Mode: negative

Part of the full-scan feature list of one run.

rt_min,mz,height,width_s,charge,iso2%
14.30,965.819,1.3e1,7,-,-
14.31,273.800,7.1e0,4,-,-
14.32,117.931,5.8e1,37,-,-
14.32,118.932,2.0e1,5,-,-
14.33,169.876,7.1e0,7,-,-
14.33,134.896,2.3e1,5,-,-
14.33,128.931,8.1e0,9,-,-
14.36,113.929,1.9e1,10,-,-
14.36,572.440,6.1e0,5,-,-
14.38,705.480,1.8e1,5,-,-
14.39,123.906,8.1e0,4,-,-
14.40,125.932,3.6e1,7,-,-
14.40,134.900,2.0e1,4,-,-
14.40,686.500,8.1e0,6,-,-
14.42,325.196,2.8e1,4,-,-
14.42,137.011,2.2e1,15,-,-
14.44,837.488,1.8e1,6,-,-
14.45,117.933,4.3e1,4,-,-
14.45,199.860,4.1e1,6,-,-
14.45,136.897,1.1e1,10,-,-
14.46,102.936,2.1e1,7,-,-
14.47,706.482,5.1e0,2,-,-
14.48,101.933,2.2e1,4,-,-
14.48,713.192,1.7e1,6,-,-
14.48,104.932,7.1e0,3,-,-
14.49,344.865,8.1e0,4,-,-
14.49,274.790,1.6e1,4,-,-
14.49,183.861,8.9e0,4,-,-
14.51,200.865,3.5e1,6,-,-
14.51,697.491,2.4e1,5,-,-
14.52,118.930,2.1e1,8,-,-
14.53,189.860,1.1e1,4,-,-
14.54,101.938,2.2e1,3,-,-
14.54,216.861,2.1e1,6,-,-
14.55,102.942,2.9e1,15,-,-
14.56,966.818,1.0e1,4,-,-
14.57,465.348,2.3e1,6,-,-
14.59,114.936,2.3e1,6,-,-
14.59,145.925,1.2e1,5,-,-
14.59,653.416,1.2e1,5,-,-
14.59,837.525,1.2e1,5,-,-
14.60,101.934,2.6e1,9,-,-
14.60,202.931,5.1e0,3,-,-
14.61,200.861,3.7e1,7,-,-
14.62,684.542,1.0e1,6,-,-
14.62,128.931,6.1e0,4,-,-
14.63,127.932,1.1e1,9,-,-
14.64,199.855,4.5e1,23,-,-
14.65,174.868,2.8e1,28,-,-
14.65,113.930,2.4e1,9,-,-
14.65,274.797,2.1e1,3,-,-
14.69,112.986,2.8e1,8,-,-
14.69,979.787,1.0e1,2,-,-
14.70,805.642,1.2e1,5,-,-
14.71,681.309,3.1e1,6,-,-
14.71,174.869,2.5e1,7,-,-
14.71,192.936,5.1e0,6,-,-
14.71,134.899,2.3e1,10,-,-
14.71,104.932,1.2e1,7,-,-
14.72,685.504,2.1e1,7,-,-
14.72,713.177,1.1e1,4,-,-
14.73,409.255,2.5e1,6,-,-
14.73,270.871,7.1e0,5,-,-
14.74,705.452,1.7e1,12,-,-
14.76,184.868,1.9e1,9,-,-
14.77,274.794,2.1e1,6,-,-
14.77,128.938,5.1e0,5,-,-
14.78,114.936,2.6e1,11,-,-
14.78,176.867,1.3e1,8,-,-
14.78,136.895,1.3e1,3,-,-
14.78,137.017,1.2e1,8,-,-
14.78,141.925,1.1e1,7,-,-
14.79,112.989,2.7e1,19,-,-
14.79,118.928,1.9e1,8,-,-
14.79,437.343,1.6e1,4,-,-
14.80,683.505,1.8e1,2,-,-
14.80,966.830,1.4e1,5,-,-
14.80,670.472,9.3e0,5,-,-
14.82,134.897,2.9e1,4,-,-
14.83,200.861,5.0e1,9,-,-
14.83,485.287,3.9e1,4,-,-
14.83,101.936,3.4e1,7,-,-
14.83,184.869,1.6e1,3,-,-
14.83,172.867,1.1e1,6,-,-
14.83,154.947,1.1e1,5,-,-
14.84,451.336,4.1e1,13,1,-
14.84,699.494,7.1e0,3,-,-
14.85,113.929,2.6e1,14,-,-
14.85,169.882,1.1e1,3,-,-
14.86,685.477,1.6e1,4,-,-
14.87,112.990,2.7e1,7,-,-
14.87,965.792,1.7e1,4,-,-
14.88,201.861,1.9e1,3,-,-
14.89,136.896,1.7e1,4,-,-
14.89,137.011,1.3e1,4,-,-
14.89,952.765,1.1e1,3,-,-
14.91,272.795,1.4e1,5,-,-
14.92,683.504,2.4e1,5,-,-
14.92,437.354,1.2e1,6,-,-
14.92,191.856,6.1e0,3,-,-
